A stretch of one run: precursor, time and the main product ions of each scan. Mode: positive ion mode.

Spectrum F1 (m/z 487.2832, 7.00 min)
peakList = [(487.2826, 830), (484.2958, 42), (476.7179, 37), (457.7438, 137), (450.2870, 63), (447.2792, 31), (440.1910, 33), (432.2183, 116), (431.2164, 959), (347.1084, 41), (296.9489, 41), (286.2444, 56), (285.2437, 229), (285.1689, 39), (263.1420, 33), (245.9300, 33), (214.9668, 31), (212.0542, 41), (198.9680, 41), (184.0719, 80), (180.9538, 96), (162.9467, 67), (159.0307, 49), (146.9811, 225), (105.1068, 47), (104.1069, 999), (86.0971, 115), (85.0264, 37)]

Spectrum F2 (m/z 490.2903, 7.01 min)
peakList = [(490.2923, 999), (488.7829, 42), (488.2892, 74), (487.7783, 67), (487.2843, 95), (450.2950, 23), (433.2233, 60), (432.2190, 162), (431.2188, 527), (345.8534, 24), (345.6593, 20), (338.0477, 18), (285.2390, 141), (285.1732, 18), (254.9967, 23), (234.2343, 17), (223.0611, 20), (217.0539, 17), (203.1101, 17), (184.0745, 28), (177.1245, 30), (176.9885, 30), (175.1121, 17), (175.0760, 25), (146.9793, 100), (135.1183, 20), (104.1067, 705), (86.0974, 69)]

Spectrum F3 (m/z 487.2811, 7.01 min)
peakList = [(487.2868, 552), (459.3082, 87), (450.2972, 89), (432.2206, 87), (431.2199, 999), (393.1897, 81), (351.4170, 72), (346.8563, 63), (346.0347, 63), (297.2884, 72), (291.2705, 69), (286.2498, 107), (285.2407, 219), (275.2694, 72), (264.0602, 63), (235.0718, 63), (230.1514, 83), (210.0467, 80), (192.9582, 76), (184.0724, 109), (177.0870, 67), (176.9933, 63), (146.9805, 185), (139.1110, 76), (133.0999, 67), (127.1456, 62), (104.1059, 481), (86.0970, 132)]

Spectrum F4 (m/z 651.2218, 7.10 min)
peakList = [(614.2109, 117), (562.1523, 102), (517.2860, 108), (516.2970, 97), (511.1424, 140), (410.0752, 105), (370.8771, 111), (370.7271, 108), (353.1884, 97), (351.7565, 131), (338.1056, 194), (337.1058, 999), (317.1837, 91), (303.0813, 100), (288.1146, 91), (268.1176, 91), (264.1409, 91), (241.1112, 100), (235.9857, 102), (217.1272, 128), (184.0723, 461), (171.0270, 102), (165.0897, 120), (163.0390, 91), (154.0891, 145), (125.1332, 108), (104.1051, 387), (88.0860, 114)]

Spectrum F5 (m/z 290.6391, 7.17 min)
peakList = [(282.1351, 307), (271.2457, 242), (263.1310, 201), (262.1206, 296), (247.1273, 213), (240.1006, 514), (231.0489, 236), (228.9820, 225), (228.9630, 201), (197.1559, 290), (195.0738, 278), (184.0744, 999), (180.9574, 290), (179.1409, 497), (179.0084, 236), (167.0427, 372), (162.9448, 278), (154.9406, 225), (151.1498, 248), (137.8373, 266), (133.0982, 207), (130.0243, 236), (124.9981, 301), (123.1154, 236), (104.1064, 520), (95.0821, 307), (91.0547, 201), (81.0745, 213)]

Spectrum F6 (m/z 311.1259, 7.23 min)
peakList = [(311.1287, 999), (306.9005, 122), (292.9859, 122), (287.1544, 135), (275.1953, 241), (258.0488, 155), (240.1028, 155), (225.0476, 253), (221.1997, 139), (210.8485, 139), (207.0305, 147), (205.1620, 122), (203.2027, 147), (199.0703, 122), (192.9239, 130), (185.1276, 122), (182.0375, 122), (181.0841, 139), (170.0692, 139), (169.1270, 139), (145.0506, 175), (145.0365, 122), (138.0894, 130), (135.1178, 241), (132.0557, 159), (109.0633, 135), (84.0839, 135), (83.0832, 135)]

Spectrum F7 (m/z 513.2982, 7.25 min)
peakList = [(513.2942, 955), (511.3178, 137), (510.3374, 76), (484.2664, 101), (483.7633, 132), (477.3090, 70), (476.3177, 111), (467.3315, 57), (466.3399, 83), (458.2397, 320), (457.2317, 999), (336.2940, 107), (311.2585, 296), (310.8910, 65), (258.1101, 74), (217.0333, 69), (199.0270, 54), (185.0772, 66), (184.0724, 637), (177.0328, 53), (163.0164, 78), (146.9851, 174), (137.1295, 56), (124.9969, 86), (105.1086, 99), (104.1069, 824), (104.0834, 63), (86.0941, 144)]

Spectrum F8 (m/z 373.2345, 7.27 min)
peakList = [(373.2365, 999), (371.2171, 314), (359.0753, 58), (357.2383, 85), (354.2528, 55), (353.1805, 65), (341.2587, 76), (335.2849, 98), (314.2354, 53), (313.2259, 63), (311.2075, 53), (271.1677, 58), (237.0983, 85), (225.0426, 53), (213.0874, 68), (211.2141, 88), (211.0708, 61), (181.9896, 55), (165.8688, 71), (149.0938, 53), (143.1729, 51), (130.0120, 75), (121.0990, 66), (109.0984, 65), (97.0990, 61), (86.0287, 53), (82.9396, 81), (79.0530, 60)]

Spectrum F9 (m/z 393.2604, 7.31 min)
peakList = [(393.2612, 999), (391.2430, 61), (389.6532, 34), (380.7644, 37), (380.2963, 32), (377.1541, 31), (367.1435, 35), (357.0818, 34), (335.2481, 34), (335.1451, 34), (318.9964, 31), (259.1637, 32), (247.0280, 40), (184.0744, 42), (183.0788, 34), (174.9435, 31), (174.9010, 41), (163.0794, 47), (156.0758, 75), (154.9324, 40), (148.0336, 34), (145.0663, 30), (135.1184, 35), (123.1182, 38), (117.9698, 37), (86.0974, 45), (85.0987, 34), (81.0680, 38)]

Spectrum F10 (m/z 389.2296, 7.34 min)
peakList = [(389.2278, 999), (387.2589, 97), (387.1881, 118), (364.1432, 81), (359.1436, 151), (357.2500, 89), (343.1365, 73), (341.1461, 167), (323.2883, 75), (285.0066, 97), (263.1275, 70), (254.1140, 148), (232.8694, 97), (221.0840, 83), (202.1099, 73), (190.9586, 105), (184.0786, 310), (181.0873, 75), (180.9539, 86), (169.0724, 159), (161.0947, 118), (154.9327, 92), (149.0972, 105), (145.1025, 83), (125.1312, 162), (123.0843, 124), (98.1037, 83), (86.0288, 121)]

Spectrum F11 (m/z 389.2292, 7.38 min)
peakList = [(389.2312, 999), (387.3303, 83), (387.2209, 99), (387.1914, 108), (380.2638, 51), (377.1541, 38), (371.2574, 68), (354.9732, 69), (314.8553, 42), (311.2434, 51), (306.9962, 72), (270.2248, 44), (265.1057, 41), (263.2332, 51), (261.2255, 101), (241.0720, 53), (240.1078, 90), (229.1183, 51), (221.1096, 68), (196.1259, 68), (190.9520, 41), (184.0760, 42), (167.0706, 54), (166.0590, 41), (157.1017, 51), (154.9370, 66), (154.0537, 78), (121.0932, 38)]

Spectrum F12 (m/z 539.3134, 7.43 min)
peakList = [(539.3117, 87), (483.2493, 77), (337.2745, 87), (184.0730, 999), (146.9814, 121), (124.9994, 98), (104.1063, 44), (86.0960, 74)]

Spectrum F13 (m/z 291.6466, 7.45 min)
peakList = [(283.1539, 112), (262.1108, 122), (250.1908, 169), (249.1816, 383), (242.1026, 119), (240.0975, 999), (233.1591, 115), (216.9778, 116), (210.9711, 91), (198.9678, 134), (192.9561, 107), (190.9613, 134), (184.0730, 848), (181.0246, 318), (180.9537, 136), (162.9479, 260), (141.0199, 122), (130.9992, 103), (125.0014, 419), (119.0925, 82), (118.9202, 133), (112.9906, 149), (109.1011, 81), (104.1074, 365), (95.0830, 109), (91.0548, 119), (86.0972, 455), (81.0716, 70)]

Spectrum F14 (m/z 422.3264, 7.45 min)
peakList = [(422.3280, 999), (409.7647, 27), (401.2684, 27), (398.1778, 34), (385.1632, 26), (381.7718, 22), (363.2443, 22), (355.2010, 36), (337.1961, 28), (311.2028, 27), (301.7295, 26), (293.1534, 22), (279.2316, 26), (253.1914, 27), (218.9037, 36), (184.0725, 27), (165.0238, 38), (163.1339, 27), (147.0602, 22), (144.0980, 34), (131.0764, 21), (123.1118, 24), (116.9466, 24), (110.1089, 29), (109.0982, 76), (86.0951, 25), (85.0276, 140), (81.0688, 63)]

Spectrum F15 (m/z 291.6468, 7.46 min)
peakList = [(283.1432, 102), (250.1869, 93), (249.1851, 999), (240.0993, 667), (233.1512, 409), (222.0237, 95), (216.9780, 95), (211.0706, 91), (210.9795, 82), (184.0741, 668), (181.0260, 247), (180.9603, 102), (178.9400, 79), (172.9503, 75), (166.0631, 134), (163.0146, 118), (162.9402, 175), (157.1025, 89), (136.9323, 88), (124.9990, 397), (118.9195, 159), (116.0620, 91), (112.9916, 218), (108.0519, 77), (106.0721, 120), (104.1056, 406), (86.0980, 104), (81.0703, 123)]

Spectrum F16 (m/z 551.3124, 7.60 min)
peakList = [(551.3122, 999), (548.3614, 105), (526.3388, 31), (522.2806, 34), (521.7877, 97), (521.3544, 34), (520.3366, 31), (502.3242, 87), (497.2027, 42), (483.2517, 31), (479.1845, 43), (474.1995, 43), (473.2047, 47), (455.1893, 49), (454.1470, 30), (345.2030, 57), (344.1951, 46), (343.1924, 74), (338.2061, 44), (319.1961, 64), (194.9576, 30), (186.0722, 33), (184.0746, 193), (162.9512, 33), (136.9327, 46), (104.1069, 618), (95.0841, 39), (86.0971, 65)]

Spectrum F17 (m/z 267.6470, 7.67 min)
peakList = [(258.0410, 80), (241.0974, 65), (240.0992, 971), (229.1408, 48), (229.1100, 73), (211.1306, 45), (208.0167, 68), (198.9655, 124), (185.0726, 188), (184.0729, 999), (182.9639, 44), (181.9042, 61), (181.0271, 259), (180.9570, 87), (172.9514, 44), (166.0622, 59), (163.9488, 78), (162.9469, 149), (154.9407, 102), (137.0599, 47), (136.9302, 122), (135.9150, 84), (131.0009, 161), (124.9986, 521), (118.9200, 142), (112.9902, 129), (104.1052, 188), (86.0961, 285)]

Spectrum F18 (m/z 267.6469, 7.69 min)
peakList = [(258.1493, 60), (247.1335, 51), (241.0986, 160), (240.1009, 701), (216.9866, 107), (212.9127, 63), (198.9654, 88), (187.0568, 47), (185.0733, 55), (184.9526, 45), (184.0728, 999), (181.9724, 57), (181.0235, 211), (178.0553, 55), (176.0508, 64), (172.0226, 45), (170.0460, 59), (162.9469, 240), (158.0351, 47), (154.9382, 159), (139.0283, 68), (136.9306, 143), (131.0003, 48), (124.9988, 244), (118.9195, 176), (112.9897, 76), (104.1016, 52), (86.0942, 148)]

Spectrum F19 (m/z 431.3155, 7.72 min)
peakList = [(431.3181, 999), (414.3094, 51), (413.3051, 157), (396.3018, 69), (395.2944, 522), (368.3110, 50), (367.2914, 67), (297.2261, 91), (269.1888, 118), (190.1319, 42), (187.1481, 61), (184.0737, 43), (178.1337, 50), (177.1273, 222), (175.1097, 48), (173.1311, 70), (171.1207, 48), (161.1321, 49), (159.1161, 50), (149.1307, 47), (149.0939, 63), (147.1174, 43), (133.0990, 87), (128.0621, 45), (121.1010, 80), (109.0648, 53), (97.0646, 230), (95.0853, 62)]

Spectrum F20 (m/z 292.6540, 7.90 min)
peakList = [(288.2686, 192), (286.1583, 187), (277.2099, 192), (264.0978, 177), (258.0121, 212), (248.1568, 187), (240.1011, 999), (224.1048, 261), (221.1190, 241), (212.9848, 202), (211.1420, 241), (198.9730, 177), (192.9550, 162), (185.0791, 320), (184.0705, 930), (181.0282, 187), (162.9426, 320), (154.9391, 256), (153.0186, 187), (142.9988, 162), (136.9309, 162), (124.9664, 158), (118.9193, 551), (112.9893, 345), (109.0882, 167), (104.1057, 172), (86.0970, 561), (79.0523, 177)]

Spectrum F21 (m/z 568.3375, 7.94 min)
peakList = [(568.3442, 613), (566.3301, 169), (565.3224, 227), (541.3171, 186), (509.2650, 681), (507.2342, 117), (501.3456, 90), (487.8003, 110), (421.2989, 107), (387.2843, 95), (363.2813, 144), (313.2727, 90), (279.2260, 98), (265.1043, 120), (246.2280, 115), (230.9333, 100), (211.0908, 122), (191.1821, 93), (185.1299, 132), (185.0806, 117), (184.0703, 999), (146.9862, 125), (124.9979, 100), (123.1165, 100), (104.1081, 650), (101.0209, 93), (86.0945, 154), (81.0705, 112)]

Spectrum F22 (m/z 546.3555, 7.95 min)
peakList = [(546.3569, 999), (544.3408, 221), (544.2717, 47), (528.3477, 49), (485.2639, 48), (339.2891, 61), (186.0732, 17), (185.0747, 34), (184.0733, 838), (166.0601, 34), (146.9799, 83), (124.9978, 106), (104.1064, 406), (86.0959, 28)]

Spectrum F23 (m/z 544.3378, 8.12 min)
peakList = [(544.3389, 999), (542.3303, 49), (541.8425, 62), (541.3297, 53), (515.2907, 30), (507.4935, 47), (487.2608, 35), (486.2713, 90), (485.2644, 436), (371.6879, 33), (351.3254, 50), (339.2892, 195), (308.9341, 27), (290.1693, 28), (272.9945, 29), (233.1757, 42), (184.0733, 310), (170.2134, 32), (151.0140, 29), (146.9813, 79), (124.9974, 52), (113.9527, 41), (105.1113, 47), (104.1065, 439), (87.0641, 27), (86.0950, 63), (86.0601, 76), (85.0980, 26)]

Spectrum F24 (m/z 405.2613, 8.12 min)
peakList = [(405.2621, 999), (403.2897, 37), (403.2449, 52), (403.2122, 49), (383.7552, 61), (380.2046, 38), (369.0166, 36), (365.1691, 46), (359.2304, 37), (352.1833, 36), (349.2434, 43), (347.7776, 39), (341.1755, 37), (311.0945, 51), (310.6769, 38), (274.7778, 36), (239.1254, 36), (225.0428, 39), (222.1422, 45), (195.0241, 43), (184.0743, 83), (163.1424, 44), (163.0738, 160), (163.0506, 36), (139.0704, 35), (131.0004, 35), (105.0294, 34), (90.0173, 36)]

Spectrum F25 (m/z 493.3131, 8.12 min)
peakList = [(493.3131, 485), (478.3289, 69), (313.2752, 37), (186.0759, 20), (185.0753, 59), (184.0730, 999), (166.0646, 35), (124.9998, 136), (104.1071, 262), (86.0952, 48)]

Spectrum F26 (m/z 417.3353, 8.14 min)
peakList = [(417.3371, 999), (415.2466, 110), (401.3420, 129), (399.3268, 343), (381.3098, 154), (367.0730, 135), (365.2986, 126), (361.2116, 104), (359.1786, 132), (337.1902, 102), (307.1213, 110), (303.0768, 143), (290.1742, 110), (272.7397, 110), (263.2465, 121), (222.0466, 140), (184.0959, 126), (184.0697, 192), (167.0760, 112), (160.0792, 132), (155.0105, 112), (149.1307, 154), (135.0805, 102), (133.0990, 104), (119.0835, 102), (105.0646, 99), (97.0651, 102), (81.0722, 112)]

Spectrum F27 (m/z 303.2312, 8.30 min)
peakList = [(303.2322, 999), (285.2195, 102), (267.2130, 208), (261.1824, 102), (201.1633, 165), (201.1312, 77), (187.1099, 78), (184.0759, 84), (183.1169, 208), (175.1488, 121), (173.1344, 132), (171.1137, 97), (171.0112, 129), (159.1197, 127), (153.0004, 65), (147.1167, 148), (145.1020, 182), (135.0806, 175), (131.0837, 78), (121.0675, 86), (119.0842, 158), (117.0677, 143), (107.0835, 182), (105.0705, 195), (95.0842, 82), (93.0686, 67), (91.0561, 169), (81.0688, 173)]

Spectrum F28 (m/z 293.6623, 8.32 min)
peakList = [(284.3446, 166), (278.2243, 219), (277.2106, 252), (274.1773, 247), (272.9937, 228), (271.1060, 171), (249.2186, 276), (249.1450, 195), (224.0985, 157), (223.0956, 195), (216.1239, 195), (184.0744, 999), (183.0737, 243), (180.9553, 152), (172.9465, 209), (167.0420, 190), (154.9431, 205), (147.1187, 366), (139.1134, 152), (135.0553, 147), (125.0020, 200), (118.9178, 171), (112.9908, 281), (105.0007, 228), (104.1103, 181), (93.0707, 166)]

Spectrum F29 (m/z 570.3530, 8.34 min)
peakList = [(570.3578, 999), (568.3356, 472), (567.3442, 291), (536.9880, 145), (512.2896, 177), (511.2821, 653), (507.3047, 145), (491.1744, 150), (489.2319, 145), (440.7746, 150), (411.2605, 165), (384.1835, 145), (379.3145, 177), (363.1848, 236), (305.1195, 181), (303.6872, 212), (294.1669, 287), (266.0135, 177), (256.1222, 165), (252.1154, 157), (241.1102, 169), (236.9694, 153), (231.0285, 161), (184.0742, 322), (178.0611, 189), (166.0585, 142), (104.1059, 665), (86.0942, 150)]

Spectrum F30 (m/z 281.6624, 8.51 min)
peakList = [(272.1815, 54), (265.2489, 56), (240.0994, 999), (233.1076, 53), (209.1902, 50), (205.0531, 61), (198.9707, 53), (184.0731, 685), (182.9586, 78), (181.0245, 219), (171.1242, 51), (169.0554, 51), (167.0445, 76), (163.1441, 61), (162.9420, 65), (151.0160, 59), (149.0327, 73), (131.0005, 65), (124.9984, 224), (118.9228, 106), (112.9896, 193), (111.1190, 78), (105.1108, 59), (104.1031, 67), (93.0579, 54), (86.0973, 213)]

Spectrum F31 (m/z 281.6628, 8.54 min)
peakList = [(273.1744, 60), (271.1708, 58), (269.1595, 78), (241.1029, 126), (240.0989, 999), (231.0863, 58), (186.9902, 55), (185.1528, 58), (184.0724, 717), (181.0245, 212), (180.9665, 89), (174.0668, 62), (172.9523, 92), (167.0406, 73), (167.0189, 65), (166.0601, 78), (162.9474, 57), (154.9473, 73), (149.1242, 55), (149.0258, 83), (125.1302, 71), (125.0059, 60), (121.1026, 84), (109.1036, 81), (104.1030, 62), (95.0832, 162), (86.0954, 266)]

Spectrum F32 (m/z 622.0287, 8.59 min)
peakList = [(622.0262, 999), (620.3900, 528), (619.4281, 37), (619.2551, 50), (594.4092, 38), (558.0144, 39), (540.0126, 121), (537.1953, 33), (500.2020, 30), (449.6939, 33), (428.1439, 32), (413.9681, 35), (411.9789, 35), (398.9702, 31), (377.2001, 30), (351.9627, 55), (295.1488, 50), (274.9306, 57), (267.9397, 30), (265.9504, 43), (212.9140, 31), (204.9710, 42), (194.0094, 32), (185.0737, 50), (184.0721, 559), (184.0473, 45), (151.0723, 51), (125.0001, 52)]

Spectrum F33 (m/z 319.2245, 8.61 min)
peakList = [(319.2251, 999), (317.1406, 48), (302.9497, 85), (299.2408, 68), (298.9720, 46), (297.1342, 58), (295.1545, 90), (286.0457, 131), (283.1167, 90), (279.1558, 39), (269.0355, 109), (260.1995, 85), (259.0024, 75), (255.1141, 63), (253.0119, 63), (225.9404, 123), (212.0947, 51), (211.0643, 46), (184.1013, 77), (184.0717, 51), (145.1031, 73), (143.0707, 114), (136.9337, 111), (135.1146, 80), (121.1003, 85), (110.8432, 29), (100.9848, 70), (98.9824, 75)]

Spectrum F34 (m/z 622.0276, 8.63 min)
peakList = [(622.0278, 999), (620.3990, 315), (565.2949, 46), (541.0130, 55), (540.0117, 55), (477.9913, 51), (475.9983, 41), (429.3360, 42), (393.9664, 47), (371.2605, 40), (360.8152, 42), (341.3235, 37), (331.9521, 53), (323.2508, 38), (323.1495, 38), (319.2307, 51), (283.0205, 39), (267.9465, 43), (265.9373, 39), (249.1498, 37), (247.9365, 87), (245.9268, 39), (243.9467, 48), (229.9213, 77), (204.9738, 56), (184.1304, 49), (184.0722, 553), (124.9975, 88)]

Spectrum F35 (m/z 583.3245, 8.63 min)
peakList = [(581.3972, 447), (580.3923, 261), (565.3155, 101), (562.4236, 107), (492.2981, 86), (484.3322, 88), (445.7932, 92), (421.3339, 88), (421.2679, 118), (373.3443, 90), (341.3026, 436), (325.1455, 96), (297.1206, 83), (267.2646, 107), (243.0180, 90), (189.1666, 88), (187.1519, 111), (185.0784, 229), (184.0727, 999), (155.0097, 287), (124.9969, 92), (104.1091, 81), (102.0584, 98), (98.9838, 171), (97.1001, 88), (95.0883, 111), (86.0947, 86), (79.9917, 103)]

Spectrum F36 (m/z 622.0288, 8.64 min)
peakList = [(622.0280, 999), (620.3939, 64), (620.2888, 36), (619.4324, 44), (558.0227, 38), (540.2692, 50), (540.0090, 109), (477.9835, 70), (475.9915, 58), (415.9684, 45), (371.7661, 34), (361.2702, 31), (341.3000, 104), (312.0090, 38), (290.9330, 54), (285.9489, 33), (283.0190, 104), (266.9249, 30), (248.1060, 33), (229.9108, 33), (212.9125, 30), (206.9723, 58), (194.9683, 31), (185.0788, 64), (184.0740, 480), (163.0170, 47), (123.0145, 48), (104.1085, 70)]

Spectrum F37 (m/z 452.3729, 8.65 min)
peakList = [(452.3744, 999), (450.2746, 31), (449.0502, 29), (435.7409, 48), (432.3583, 33), (416.3225, 32), (394.7700, 40), (379.3126, 38), (375.2932, 60), (356.6516, 33), (347.2165, 29), (341.3069, 51), (337.2330, 43), (312.1652, 33), (299.6783, 35), (296.3615, 34), (251.1010, 30), (228.1269, 31), (226.1853, 30), (184.0694, 85), (181.0809, 50), (171.0311, 30), (165.1284, 51), (135.1175, 51), (130.9778, 34), (109.0982, 29), (85.0294, 190), (83.0845, 57)]

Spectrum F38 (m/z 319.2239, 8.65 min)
peakList = [(319.2236, 999), (314.0307, 221), (309.6648, 116), (309.1642, 293), (308.6635, 493), (299.9222, 128), (299.1443, 136), (299.0154, 128), (290.8817, 124), (277.2612, 132), (276.0301, 209), (272.9628, 120), (272.8382, 185), (267.2653, 160), (257.9840, 104), (228.9809, 185), (225.1844, 112), (212.1438, 128), (184.0651, 104), (177.1296, 173), (163.9227, 116), (162.9474, 233), (136.9312, 104), (121.0976, 156), (116.9566, 140), (112.9926, 148), (109.0932, 116), (86.0982, 189)]

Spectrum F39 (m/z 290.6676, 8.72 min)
peakList = [(285.9274, 425), (282.1589, 517), (281.8381, 436), (279.1412, 402), (273.0134, 448), (270.1326, 517), (260.2099, 402), (259.2012, 482), (256.0207, 436), (240.0974, 907), (234.0251, 551), (229.9745, 436), (227.9890, 528), (184.0684, 987), (167.0450, 402), (162.9450, 574), (161.0955, 448), (151.1090, 390), (141.0724, 632), (136.9358, 620), (124.9978, 723), (122.0815, 505), (118.9216, 425), (112.9902, 528), (107.0840, 436), (104.1055, 999), (104.0930, 448), (99.1148, 402)]

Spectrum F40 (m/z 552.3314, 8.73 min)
peakList = [(552.3322, 150), (550.3879, 308), (550.3241, 29), (549.3546, 30), (532.3734, 22), (525.3729, 27), (524.3707, 87), (524.2673, 25), (507.5010, 22), (506.3611, 34), (490.2824, 22), (185.0756, 33), (184.0734, 999), (125.0002, 56), (105.1095, 27), (104.1073, 154)]

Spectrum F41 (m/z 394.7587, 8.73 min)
peakList = [(389.7682, 53), (342.2334, 75), (341.2108, 55), (311.1808, 75), (308.6795, 216), (305.2314, 61), (300.6768, 82), (300.1732, 99), (299.6722, 999), (295.2015, 50), (292.1668, 53), (291.1708, 633), (282.1669, 64), (281.8196, 112), (249.9205, 71), (240.0941, 64), (216.9790, 54), (210.9660, 70), (184.0717, 453), (180.9600, 71), (167.0486, 68), (162.9542, 48), (158.0416, 146), (155.0035, 135), (136.9301, 120), (125.0012, 78), (104.1070, 80), (83.0839, 51)]

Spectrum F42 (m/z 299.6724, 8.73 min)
peakList = [(297.8888, 252), (296.0543, 351), (291.1727, 305), (291.0790, 427), (281.2519, 458), (281.1735, 313), (280.2306, 267), (245.2282, 259), (198.9660, 267), (184.1645, 244), (184.0777, 244), (180.9575, 252), (167.0439, 404), (165.1524, 480), (163.0123, 252), (162.9457, 610), (160.9380, 313), (159.1211, 816), (139.1139, 275), (137.1333, 305), (136.9290, 366), (133.1044, 252), (118.9196, 374), (112.9929, 999), (111.1106, 282), (104.1082, 275), (97.1007, 420), (82.0742, 252)]

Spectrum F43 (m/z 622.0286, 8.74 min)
peakList = [(622.0297, 999), (620.4055, 66), (559.0117, 42), (540.0097, 141), (522.2729, 38), (494.0095, 43), (477.9942, 48), (475.9878, 36), (463.3576, 38), (457.7747, 34), (393.9790, 41), (352.6587, 36), (341.3033, 66), (333.9441, 35), (299.6767, 49), (289.9440, 48), (283.0161, 78), (265.0070, 36), (259.1046, 35), (248.9770, 41), (245.9371, 65), (204.9741, 61), (185.0763, 92), (184.0721, 762), (105.0343, 36), (104.1055, 119), (98.9838, 52), (86.0967, 75)]

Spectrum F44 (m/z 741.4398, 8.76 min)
peakList = [(741.4360, 934), (738.5032, 37), (737.4941, 53), (561.3983, 27), (524.3371, 25), (465.2386, 25), (436.0236, 30), (372.1643, 27), (365.2208, 27), (342.1653, 29), (271.1461, 25), (233.8733, 26), (233.1359, 29), (228.0664, 29), (227.0865, 25), (226.0463, 29), (209.0802, 34), (200.0937, 25), (196.0006, 27), (185.0772, 105), (184.0738, 999), (183.0670, 29), (155.0641, 35), (151.1004, 25), (124.9988, 65), (117.0566, 35), (104.1059, 112), (89.0574, 39)]

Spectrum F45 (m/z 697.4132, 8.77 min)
peakList = [(697.4112, 999), (694.4734, 77), (693.4599, 45), (682.7354, 21), (653.8809, 21), (572.3271, 22), (546.3516, 18), (543.8482, 23), (520.2925, 20), (514.3550, 18), (513.7824, 26), (513.3718, 24), (511.2907, 22), (467.3012, 20), (419.1823, 24), (399.2519, 24), (374.2378, 23), (248.1638, 21), (215.0176, 18), (199.0965, 18), (185.0826, 18), (184.0735, 762), (182.9520, 22), (169.0834, 34), (165.0937, 18), (125.0010, 42), (117.0571, 27), (104.1066, 47)]

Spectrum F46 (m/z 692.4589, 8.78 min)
peakList = [(692.4549, 892), (689.5336, 77), (563.1420, 101), (524.3726, 105), (480.7393, 113), (447.2146, 119), (435.7455, 87), (431.1092, 87), (426.2251, 91), (426.0345, 109), (369.1978, 127), (359.1562, 79), (325.2458, 81), (290.1794, 75), (287.1090, 144), (277.2138, 121), (277.1386, 85), (233.1887, 346), (209.1238, 109), (199.0908, 87), (185.0694, 125), (184.0743, 999), (169.1081, 107), (147.0748, 77), (139.0396, 101), (104.1087, 135), (91.0544, 95), (86.0918, 99)]

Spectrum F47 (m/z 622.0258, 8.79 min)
peakList = [(622.0298, 999), (620.3865, 49), (619.4186, 30), (558.0126, 91), (540.0060, 96), (528.2815, 33), (524.2573, 29), (395.9660, 31), (387.7594, 29), (362.2756, 31), (351.9587, 53), (349.9574, 48), (349.1622, 32), (341.3017, 34), (329.9521, 29), (321.1700, 31), (314.9402, 29), (311.1367, 31), (265.0099, 33), (247.9295, 33), (245.9346, 34), (239.1483, 29), (227.9236, 52), (217.1300, 33), (217.0617, 29), (184.0766, 234), (159.8389, 30), (123.9980, 33)]

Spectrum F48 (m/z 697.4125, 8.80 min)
peakList = [(697.4133, 829), (694.4942, 43), (694.4424, 36), (693.4688, 36), (651.4080, 38), (599.3290, 31), (582.1549, 31), (547.3268, 47), (542.4893, 37), (513.3525, 34), (503.3494, 32), (419.2079, 37), (393.1689, 33), (380.2781, 38), (376.2532, 40), (347.2324, 49), (317.2651, 31), (243.0845, 53), (238.0783, 33), (185.0745, 62), (184.0735, 999), (178.1125, 31), (166.0605, 31), (165.1159, 37), (157.0289, 37), (124.9979, 144), (104.1056, 84), (86.0967, 94)]

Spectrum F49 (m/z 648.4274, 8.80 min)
peakList = [(648.4305, 340), (646.4092, 306), (645.3040, 30), (603.4309, 31), (546.3497, 31), (524.3691, 25), (465.2364, 25), (431.1464, 22), (419.2350, 24), (375.1597, 23), (347.2224, 27), (309.6640, 22), (277.2166, 34), (233.1869, 23), (209.0740, 25), (209.0029, 21), (205.1107, 28), (184.0729, 999), (178.7831, 25), (177.1121, 35), (165.0902, 44), (155.0276, 22), (133.0663, 26), (125.0008, 32), (117.0936, 21), (89.0599, 29)]

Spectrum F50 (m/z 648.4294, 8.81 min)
peakList = [(648.4279, 253), (646.4037, 371), (646.2749, 27), (603.4134, 25), (347.2189, 26), (324.2922, 36), (185.0747, 36), (184.0724, 999), (165.0886, 27), (155.0961, 25), (147.0786, 28), (125.0005, 87), (104.1041, 35), (86.0943, 32)]

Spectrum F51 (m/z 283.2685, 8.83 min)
peakList = [(272.9660, 330), (265.2534, 385), (248.2451, 348), (247.2421, 660), (239.2307, 366), (228.9858, 376), (201.0060, 321), (199.1712, 632), (193.1791, 330), (178.1700, 321), (170.1993, 321), (163.0146, 412), (159.1167, 403), (157.1248, 348), (149.1275, 403), (148.1179, 312), (139.1110, 376), (137.1301, 486), (135.1089, 614), (123.1152, 348), (121.1024, 999), (109.1022, 376), (107.0842, 953), (98.1037, 321), (94.0718, 321), (85.0990, 357), (85.0607, 312), (83.0859, 531)]

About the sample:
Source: Homo sapiens
Instrument: maXis 4G
Preparation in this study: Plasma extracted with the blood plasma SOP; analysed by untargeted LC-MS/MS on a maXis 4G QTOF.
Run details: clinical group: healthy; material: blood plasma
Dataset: Nobel twin study blood plasma
Tags: blood, serum, twins, NAFLD, Cirrhosis
